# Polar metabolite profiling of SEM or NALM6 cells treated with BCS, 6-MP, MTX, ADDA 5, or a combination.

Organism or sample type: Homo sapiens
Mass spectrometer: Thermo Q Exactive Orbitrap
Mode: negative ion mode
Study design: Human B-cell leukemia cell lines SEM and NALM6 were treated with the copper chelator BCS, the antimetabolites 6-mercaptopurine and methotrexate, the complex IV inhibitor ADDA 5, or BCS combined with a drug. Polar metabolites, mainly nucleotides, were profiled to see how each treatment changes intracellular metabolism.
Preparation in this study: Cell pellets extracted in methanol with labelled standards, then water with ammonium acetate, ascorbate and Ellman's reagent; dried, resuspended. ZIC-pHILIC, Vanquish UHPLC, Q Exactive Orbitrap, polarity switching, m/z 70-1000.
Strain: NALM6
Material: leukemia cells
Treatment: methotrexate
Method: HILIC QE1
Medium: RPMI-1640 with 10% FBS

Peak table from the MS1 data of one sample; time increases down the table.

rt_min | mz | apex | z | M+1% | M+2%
6.25 | 193.035 | 6.7e5 | - | - | -
6.27 | 189.021 | 5.7e6 | - | - | -
6.27 | 298.003 | 5.2e6 | 1 | 14 | -
6.27 | 293.052 | 5.1e6 | 1 | 12 | -
6.27 | 255.063 | 4.3e6 | 1 | 10 | -
6.27 | 177.041 | 4.2e6 | - | - | -
6.27 | 138.986 | 4.1e6 | - | - | -
6.27 | 493.065 | 3.8e6 | - | - | -
6.27 | 123.999 | 3.4e6 | - | - | -
6.27 | 322.003 | 3.0e6 | - | - | -
6.27 | 333.019 | 2.9e6 | - | - | -
6.27 | 119.035 | 2.7e6 | - | - | -
6.27 | 230.011 | 2.7e6 | 1 | 24 | -
6.27 | 335.063 | 2.6e6 | - | - | -
6.27 | 247.046 | 2.4e6 | - | - | -
6.27 | 151.051 | 2.3e6 | - | - | -
6.27 | 275.041 | 2.3e6 | - | - | -
6.27 | 485.079 | 2.3e6 | - | - | -
6.27 | 275.022 | 2.3e6 | - | - | -
6.27 | 278.013 | 2.1e6 | - | - | -
6.27 | 304.068 | 2.1e6 | - | - | -
6.27 | 274.057 | 1.7e6 | - | - | -
6.27 | 413.067 | 1.6e6 | - | - | -
6.27 | 113.025 | 1.5e6 | - | - | -
6.27 | 188.025 | 1.4e6 | - | - | -
6.27 | 139.999 | 1.4e6 | - | - | -
6.27 | 303.036 | 1.3e6 | - | - | -
6.27 | 384.051 | 1.3e6 | - | - | -
6.27 | 342.095 | 1.3e6 | 1 | 19 | -
6.27 | 155.046 | 1.2e6 | - | - | -
6.27 | 273.073 | 1.2e6 | - | - | -
6.27 | 428.078 | 1.2e6 | 1 | 46 | -
6.27 | 217.036 | 1.2e6 | - | - | -
6.27 | 183.078 | 1.2e6 | - | - | -
6.27 | 201.052 | 1.2e6 | - | - | -
6.27 | 431.095 | 1.2e6 | - | - | -
6.27 | 246.062 | 1.1e6 | - | - | -
6.27 | 265.057 | 1.1e6 | - | - | -
6.27 | 248.078 | 1.0e6 | - | - | -
6.27 | 150.002 | 1.0e6 | - | - | -
6.27 | 200.021 | 9.9e5 | - | - | -
6.27 | 277.057 | 9.8e5 | - | - | -
6.27 | 492.068 | 9.4e5 | - | - | -
6.27 | 241.021 | 9.4e5 | - | - | -
6.27 | 301.068 | 9.2e5 | - | - | -
6.27 | 72.993 | 8.7e5 | - | - | -
6.27 | 229.083 | 8.6e5 | - | - | -
6.27 | 180.013 | 8.5e5 | - | - | -
6.27 | 201.088 | 8.1e5 | - | - | -
6.27 | 365.036 | 8.0e5 | - | - | -
6.27 | 277.944 | 7.9e5 | - | - | -
6.27 | 350.993 | 7.9e5 | - | - | -
6.27 | 140.035 | 7.7e5 | - | - | -
6.27 | 169.062 | 7.5e5 | - | - | -
6.27 | 244.008 | 7.5e5 | - | - | -
6.27 | 271.058 | 7.2e5 | - | - | -
6.27 | 303.084 | 7.2e5 | - | - | -
6.27 | 317.052 | 6.8e5 | - | - | -
6.27 | 291.084 | 6.8e5 | - | - | -
6.27 | 307.970 | 6.8e5 | - | - | -
6.27 | 336.021 | 6.7e5 | - | - | -
6.27 | 165.997 | 6.5e5 | - | - | -
6.27 | 396.971 | 6.5e5 | - | - | -
6.27 | 183.030 | 6.5e5 | - | - | -
6.27 | 273.062 | 6.4e5 | - | - | -
6.27 | 397.042 | 6.4e5 | - | - | -
6.27 | 406.069 | 6.1e5 | - | - | -
6.27 | 229.959 | 6.0e5 | - | - | -
6.27 | 181.026 | 5.9e5 | - | - | -
6.27 | 353.009 | 5.9e5 | - | - | -
6.27 | 290.033 | 5.8e5 | - | - | -
6.27 | 256.047 | 5.8e5 | - | - | -
6.27 | 419.084 | 5.5e5 | - | - | -
6.27 | 216.051 | 5.3e5 | - | - | -
6.27 | 254.016 | 5.2e5 | - | - | -
6.27 | 73.030 | 5.1e5 | - | - | -
6.27 | 203.020 | 5.0e5 | - | - | -
6.27 | 164.059 | 4.9e5 | - | - | -
6.27 | 316.068 | 4.9e5 | - | - | -
6.27 | 187.025 | 4.9e5 | - | - | -
6.27 | 123.020 | 4.7e5 | - | - | -
6.27 | 413.084 | 4.7e5 | - | - | -
6.27 | 314.052 | 4.7e5 | - | - | -
6.30 | 111.009 | 6.3e6 | - | - | -
6.30 | 99.009 | 5.3e6 | - | - | -
6.30 | 87.009 | 5.1e6 | - | - | -
6.30 | 206.031 | 4.9e6 | - | - | -
6.30 | 190.094 | 4.8e6 | - | - | -
6.30 | 85.030 | 4.5e6 | - | - | -
6.30 | 153.019 | 4.4e6 | - | - | -
6.30 | 180.067 | 3.3e6 | - | - | -
6.30 | 175.025 | 3.2e6 | - | - | -
6.30 | 192.051 | 2.8e6 | - | - | -
6.30 | 172.025 | 2.7e6 | - | - | -
6.30 | 161.009 | 2.6e6 | - | - | -
6.30 | 162.041 | 2.3e6 | - | - | -
6.30 | 88.988 | 2.2e6 | - | - | -
6.30 | 159.030 | 1.9e6 | - | - | -
6.30 | 118.015 | 1.8e6 | - | - | -
6.30 | 201.041 | 1.7e6 | - | - | -
6.30 | 83.014 | 1.5e6 | - | - | -
6.30 | 138.002 | 1.5e6 | - | - | -
6.30 | 100.041 | 1.3e6 | - | - | -
6.30 | 161.046 | 1.2e6 | - | - | -
6.30 | 152.035 | 1.2e6 | - | - | -
6.30 | 125.025 | 1.1e6 | - | - | -
6.30 | 181.062 | 1.0e6 | - | - | -
6.30 | 189.041 | 1.0e6 | - | - | -
6.30 | 213.041 | 9.6e5 | - | - | -
6.30 | 201.982 | 9.5e5 | - | - | -
6.30 | 154.981 | 9.0e5 | - | - | -
6.30 | 105.023 | 8.8e5 | - | - | -
6.30 | 150.067 | 7.7e5 | - | - | -
6.30 | 113.996 | 7.6e5 | - | - | -
6.30 | 169.014 | 7.6e5 | - | - | -
6.30 | 116.035 | 7.6e5 | - | - | -
6.30 | 105.022 | 7.4e5 | - | - | -
6.30 | 125.036 | 7.2e5 | - | - | -
6.30 | 74.025 | 6.7e5 | - | - | -
6.30 | 188.020 | 6.5e5 | - | - | -
6.30 | 186.087 | 6.1e5 | - | - | -
6.30 | 143.035 | 6.1e5 | - | - | -
6.30 | 179.046 | 5.8e5 | - | - | -
6.30 | 182.046 | 5.4e5 | - | - | -
6.30 | 207.012 | 5.4e5 | - | - | -
6.30 | 214.036 | 5.2e5 | - | - | -
6.30 | 139.051 | 5.2e5 | - | - | -
6.30 | 104.035 | 5.1e5 | - | - | -
6.30 | 118.051 | 4.6e5 | - | - | -
6.30 | 126.986 | 4.5e5 | - | - | -
6.32 | 245.972 | 5.4e6 | 1 | 7 | -
6.32 | 407.065 | 2.4e6 | 1 | 12 | -
6.32 | 242.029 | 1.7e6 | - | - | -
6.32 | 229.987 | 1.6e6 | - | - | -
6.32 | 275.980 | 1.2e6 | - | - | -
6.32 | 261.967 | 1.2e6 | - | - | -
6.32 | 410.961 | 9.6e5 | - | - | -
6.32 | 489.008 | 9.0e5 | - | - | -
6.32 | 426.938 | 7.7e5 | - | - | -
6.32 | 277.961 | 7.2e5 | - | - | -
6.32 | 593.960 | 7.0e5 | - | - | -
6.32 | 291.975 | 5.7e5 | - | - | -
6.32 | 273.977 | 5.6e5 | 2 | 57 | -
6.32 | 426.955 | 5.4e5 | - | - | -
6.33 | 431.077 | 7.3e6 | 1 | 19 | 2
6.33 | 233.031 | 4.7e6 | 1 | 12 | -
6.33 | 304.036 | 4.6e6 | - | - | -
6.33 | 335.017 | 4.5e6 | - | - | -
6.33 | 228.997 | 4.4e6 | 1 | 14 | -
6.33 | 165.041 | 3.9e6 | - | - | -
6.33 | 390.037 | 3.7e6 | - | - | -
6.33 | 323.062 | 3.3e6 | 1 | 16 | -
6.33 | 106.996 | 3.1e6 | - | - | -
6.33 | 218.036 | 3.0e6 | - | - | -
6.33 | 230.067 | 2.5e6 | - | - | -
6.33 | 272.089 | 2.3e6 | 1 | 11 | -
6.33 | 382.064 | 1.8e6 | - | - | -
6.33 | 586.993 | 1.7e6 | - | - | -
6.33 | 259.046 | 1.6e6 | - | - | -
6.33 | 319.988 | 1.6e6 | - | - | -
6.33 | 229.977 | 1.6e6 | - | - | -
6.33 | 292.068 | 1.6e6 | - | - | -
6.33 | 302.052 | 1.5e6 | - | - | -
6.33 | 243.051 | 1.3e6 | - | - | -
6.33 | 406.044 | 1.3e6 | - | - | -
6.33 | 300.019 | 1.2e6 | - | - | -
6.33 | 320.043 | 1.2e6 | - | - | -
6.33 | 245.031 | 1.1e6 | - | - | -
6.33 | 461.076 | 1.1e6 | - | - | -
6.33 | 390.050 | 1.0e6 | - | - | -
6.33 | 375.075 | 9.4e5 | - | - | -
6.33 | 130.999 | 9.4e5 | - | - | -
6.33 | 234.062 | 8.6e5 | - | - | -
6.33 | 227.068 | 8.2e5 | - | - | -
6.33 | 323.043 | 8.1e5 | - | - | -
6.33 | 297.047 | 7.9e5 | - | - | -
6.33 | 277.038 | 7.7e5 | - | - | -
6.33 | 276.988 | 7.3e5 | - | - | -
6.33 | 229.036 | 6.9e5 | - | - | -
6.33 | 389.074 | 6.7e5 | - | - | -
6.33 | 361.023 | 6.5e5 | - | - | -
6.33 | 321.047 | 6.2e5 | - | - | -
6.33 | 380.986 | 6.2e5 | - | - | -
6.33 | 563.107 | 5.9e5 | - | - | -
6.33 | 319.079 | 5.8e5 | - | - | -
6.33 | 351.012 | 5.8e5 | - | - | -
6.33 | 245.078 | 5.7e5 | - | - | -
6.33 | 158.046 | 5.6e5 | - | - | -
6.33 | 404.045 | 5.4e5 | - | - | -
6.33 | 263.041 | 5.1e5 | - | - | -
6.33 | 486.083 | 5.1e5 | - | - | -
6.33 | 294.084 | 4.8e5 | - | - | -
6.33 | 124.040 | 4.6e5 | - | - | -
6.33 | 279.036 | 4.6e5 | - | - | -
6.33 | 276.073 | 4.4e5 | - | - | -
6.38 | 129.031 | 7.6e5 | - | - | -
6.41 | 151.996 | 5.7e5 | - | - | -
6.43 | 174.017 | 9.9e5 | - | - | -
6.46 | 110.991 | 4.2e6 | - | - | -
6.46 | 229.977 | 3.9e6 | 1 | 12 | -
6.46 | 196.979 | 1.8e6 | - | - | -
6.46 | 85.004 | 1.2e6 | - | - | -
6.46 | 232.974 | 1.2e6 | - | - | -
6.46 | 228.013 | 1.1e6 | - | - | -
6.46 | 167.989 | 1.1e6 | - | - | -
6.46 | 245.981 | 5.8e5 | - | - | -
6.46 | 242.982 | 5.1e5 | - | - | -
6.48 | 229.987 | 4.4e6 | 1 | 13 | 18
6.48 | 307.989 | 2.2e6 | - | - | -
6.48 | 275.980 | 1.7e6 | - | - | -
6.48 | 303.975 | 1.5e6 | - | - | -
6.48 | 273.977 | 1.4e6 | - | - | -
6.48 | 233.982 | 7.4e5 | - | - | -
6.48 | 227.005 | 5.0e5 | - | - | -
6.48 | 261.981 | 4.4e5 | - | - | -
6.49 | 431.077 | 7.3e6 | - | - | -
6.49 | 270.008 | 4.8e6 | 1 | 8 | 9
6.49 | 152.989 | 4.5e6 | - | - | -
6.49 | 181.992 | 3.6e6 | - | - | -
6.49 | 167.005 | 2.8e6 | - | - | -
6.49 | 381.079 | 2.7e6 | 1 | 18 | -
6.49 | 123.999 | 2.6e6 | - | - | -
6.49 | 257.031 | 2.4e6 | 1 | 12 | -
6.49 | 230.067 | 2.1e6 | - | - | -
6.49 | 189.052 | 1.9e6 | - | - | -
6.49 | 409.044 | 1.8e6 | 1 | 13 | -
6.49 | 168.984 | 1.7e6 | - | - | -
6.49 | 586.993 | 1.6e6 | 1 | 23 | -
6.49 | 364.052 | 1.6e6 | - | - | -
6.49 | 298.003 | 1.6e6 | - | - | -
6.49 | 185.987 | 1.6e6 | - | - | -
6.49 | 159.030 | 1.5e6 | - | - | -
6.49 | 362.085 | 1.5e6 | - | - | -
6.49 | 275.014 | 1.5e6 | - | - | -
6.49 | 406.044 | 1.4e6 | - | - | -
6.49 | 122.991 | 1.4e6 | - | - | -
6.49 | 126.020 | 1.4e6 | - | - | -
6.49 | 323.043 | 1.3e6 | - | - | -
6.49 | 183.041 | 1.2e6 | - | - | -
6.49 | 290.100 | 1.1e6 | - | - | -
6.49 | 549.988 | 1.0e6 | 1 | 30 | -
6.49 | 319.079 | 1.0e6 | - | - | -
6.49 | 306.036 | 9.3e5 | - | - | -
6.49 | 215.020 | 9.1e5 | - | - | -
6.49 | 193.008 | 9.1e5 | - | - | -
6.49 | 217.036 | 8.7e5 | - | - | -
6.49 | 168.013 | 8.5e5 | - | - | -
6.49 | 144.030 | 8.4e5 | - | - | -
6.49 | 303.036 | 8.3e5 | - | - | -
6.49 | 272.089 | 7.9e5 | - | - | -
6.49 | 163.077 | 7.7e5 | - | - | -
6.49 | 111.020 | 7.5e5 | - | - | -
6.49 | 247.094 | 7.1e5 | - | - | -
6.49 | 251.066 | 6.7e5 | - | - | -
6.49 | 131.035 | 6.6e5 | - | - | -
6.49 | 76.970 | 6.6e5 | - | - | -
6.49 | 351.012 | 6.6e5 | - | - | -
6.49 | 161.036 | 6.4e5 | - | - | -
6.49 | 357.095 | 6.0e5 | - | - | -
6.49 | 177.031 | 6.0e5 | - | - | -
6.49 | 366.988 | 6.0e5 | - | - | -
6.49 | 172.958 | 5.9e5 | - | - | -
6.49 | 184.979 | 5.6e5 | - | - | -
6.49 | 164.989 | 5.6e5 | - | - | -
6.49 | 230.010 | 5.5e5 | - | - | -
6.49 | 307.003 | 5.5e5 | - | - | -
6.49 | 511.076 | 5.4e5 | - | - | -
6.49 | 394.944 | 5.4e5 | - | - | -
6.49 | 212.075 | 5.4e5 | - | - | -
6.49 | 399.090 | 5.2e5 | - | - | -
6.49 | 398.058 | 5.2e5 | - | - | -
6.49 | 422.005 | 5.0e5 | - | - | -
6.49 | 408.048 | 5.0e5 | - | - | -
6.49 | 415.008 | 5.0e5 | - | - | -
6.49 | 199.036 | 4.9e5 | - | - | -
6.49 | 286.057 | 4.9e5 | - | - | -
6.49 | 108.022 | 4.7e5 | - | - | -
6.49 | 319.048 | 4.6e5 | - | - | -
6.49 | 324.066 | 4.6e5 | - | - | -
6.49 | 187.073 | 4.5e5 | - | - | -
6.49 | 419.036 | 4.5e5 | - | - | -
6.49 | 361.023 | 4.4e5 | - | - | -
6.49 | 332.063 | 4.4e5 | - | - | -
6.49 | 178.992 | 4.4e5 | - | - | -
6.51 | 391.034 | 7.0e6 | - | - | -
6.51 | 320.063 | 5.1e6 | 1 | 12 | -
6.51 | 335.017 | 4.9e6 | 1 | 19 | -
6.51 | 403.061 | 4.4e6 | 1 | 14 | -
6.51 | 153.019 | 4.0e6 | - | - | -
6.51 | 293.052 | 3.6e6 | 1 | 12 | -
6.51 | 127.004 | 3.5e6 | - | - | -
6.51 | 99.009 | 3.4e6 | - | - | -
6.51 | 261.967 | 3.4e6 | - | - | -
6.51 | 493.065 | 3.4e6 | 1 | 18 | -
6.51 | 138.002 | 3.1e6 | - | - | -
6.51 | 382.064 | 2.6e6 | - | - | -
6.51 | 390.050 | 2.5e6 | - | - | -
6.51 | 277.944 | 2.5e6 | - | - | -
6.51 | 276.988 | 2.3e6 | - | - | -
6.51 | 410.961 | 2.3e6 | 1 | 19 | 12
6.51 | 153.067 | 2.2e6 | - | - | -
6.51 | 625.950 | 2.2e6 | 1 | 25 | -
6.51 | 249.043 | 2.1e6 | - | - | -
6.51 | 209.030 | 2.1e6 | - | - | -
6.51 | 390.037 | 1.9e6 | - | - | -
6.51 | 593.960 | 1.9e6 | - | - | -
6.51 | 330.047 | 1.8e6 | - | - | -
6.51 | 308.982 | 1.8e6 | 1 | 21 | -
6.51 | 110.025 | 1.8e6 | - | - | -
6.51 | 382.966 | 1.8e6 | 1 | 19 | -
6.51 | 426.938 | 1.6e6 | 1 | 21 | -
6.51 | 262.057 | 1.6e6 | - | - | -
6.51 | 255.063 | 1.5e6 | - | - | -
6.51 | 233.972 | 1.1e6 | - | - | -
6.51 | 125.025 | 1.1e6 | - | - | -
6.51 | 277.961 | 1.1e6 | - | - | -
6.51 | 302.052 | 1.1e6 | 1 | 33 | 96
6.51 | 426.955 | 1.1e6 | - | - | -
6.51 | 121.041 | 1.0e6 | - | - | -
6.51 | 260.993 | 9.7e5 | - | - | -
6.51 | 305.051 | 8.7e5 | - | - | -
6.51 | 243.062 | 8.5e5 | - | - | -
6.51 | 389.054 | 8.1e5 | - | - | -
6.51 | 293.176 | 8.0e5 | - | - | -
6.51 | 350.073 | 8.0e5 | - | - | -
6.51 | 222.062 | 7.9e5 | - | - | -
6.51 | 377.073 | 7.4e5 | - | - | -
6.51 | 245.031 | 7.4e5 | - | - | -
6.51 | 380.987 | 7.4e5 | - | - | -
6.51 | 322.981 | 7.3e5 | - | - | -
6.51 | 335.062 | 7.2e5 | - | - | -
6.51 | 183.078 | 7.0e5 | - | - | -
6.51 | 263.041 | 6.8e5 | - | - | -
6.51 | 170.046 | 6.7e5 | - | - | -
6.51 | 232.055 | 6.6e5 | - | - | -
6.51 | 492.083 | 6.5e5 | - | - | -
6.51 | 229.036 | 6.4e5 | - | - | -
6.51 | 157.014 | 6.4e5 | - | - | -
6.51 | 449.075 | 5.8e5 | - | - | -
6.51 | 404.045 | 5.4e5 | - | - | -
6.51 | 242.177 | 5.4e5 | - | - | -
6.51 | 248.046 | 5.0e5 | - | - | -
6.51 | 158.046 | 5.0e5 | - | - | -
6.51 | 405.049 | 4.9e5 | - | - | -
6.51 | 155.018 | 4.8e5 | - | - | -
6.51 | 311.089 | 4.8e5 | - | - | -
6.51 | 137.025 | 4.7e5 | - | - | -
6.51 | 421.045 | 4.6e5 | - | - | -
6.51 | 523.132 | 4.6e5 | - | - | -
6.51 | 342.045 | 4.6e5 | - | - | -
6.51 | 156.030 | 4.3e5 | - | - | -
6.54 | 86.025 | 2.3e6 | - | - | -
6.54 | 98.025 | 1.2e6 | - | - | -
6.57 | 327.048 | 4.3e6 | 1 | 13 | 1
6.57 | 151.997 | 1.4e6 | - | - | -
6.57 | 346.079 | 1.2e6 | - | - | -
6.57 | 437.075 | 9.5e5 | - | - | -
6.57 | 294.084 | 6.8e5 | - | - | -
6.57 | 334.059 | 5.7e5 | - | - | -
6.57 | 291.975 | 5.2e5 | - | - | -
6.57 | 389.074 | 4.8e5 | - | - | -
6.57 | 485.127 | 4.7e5 | - | - | -
6.57 | 263.077 | 4.5e5 | - | - | -
6.59 | 229.987 | 5.8e6 | 1 | 10 | -
6.59 | 154.981 | 3.2e6 | - | - | -
6.59 | 261.967 | 3.1e6 | - | - | -
6.59 | 229.977 | 2.6e6 | - | - | -
6.59 | 277.944 | 2.4e6 | - | - | -
6.59 | 276.988 | 2.3e6 | - | - | -
6.59 | 275.980 | 2.2e6 | - | - | -
6.59 | 410.961 | 2.2e6 | 1 | 15 | 13
6.59 | 273.977 | 2.1e6 | - | - | -
6.59 | 201.982 | 1.9e6 | - | - | -
6.59 | 303.975 | 1.9e6 | - | - | -
6.59 | 123.057 | 1.6e6 | - | - | -
6.59 | 426.938 | 1.6e6 | - | - | -
6.59 | 277.962 | 1.4e6 | - | - | -
6.59 | 232.974 | 1.4e6 | - | - | -
6.59 | 233.972 | 1.4e6 | - | - | -
6.59 | 260.993 | 1.3e6 | - | - | -
6.59 | 275.014 | 1.3e6 | - | - | -
6.59 | 274.001 | 1.2e6 | - | - | -
6.59 | 362.085 | 1.1e6 | - | - | -
6.59 | 228.013 | 1.1e6 | - | - | -
6.59 | 261.981 | 1.1e6 | - | - | -
6.59 | 198.004 | 1.1e6 | - | - | -
6.59 | 625.950 | 9.7e5 | 1 | 27 | -
6.59 | 641.945 | 8.8e5 | - | - | -
6.59 | 455.041 | 8.7e5 | - | - | -
6.59 | 402.992 | 8.1e5 | 1 | 8 | -
6.59 | 233.982 | 8.1e5 | - | - | -
6.59 | 290.100 | 7.9e5 | - | - | -
6.59 | 291.009 | 6.4e5 | - | - | -
6.59 | 269.040 | 6.2e5 | - | - | -
6.59 | 350.054 | 5.3e5 | - | - | -
6.59 | 242.982 | 5.2e5 | - | - | -
6.59 | 365.976 | 4.8e5 | - | - | -
6.59 | 426.955 | 4.6e5 | - | - | -
6.59 | 408.060 | 4.6e5 | - | - | -
6.62 | 174.017 | 1.2e6 | - | - | -
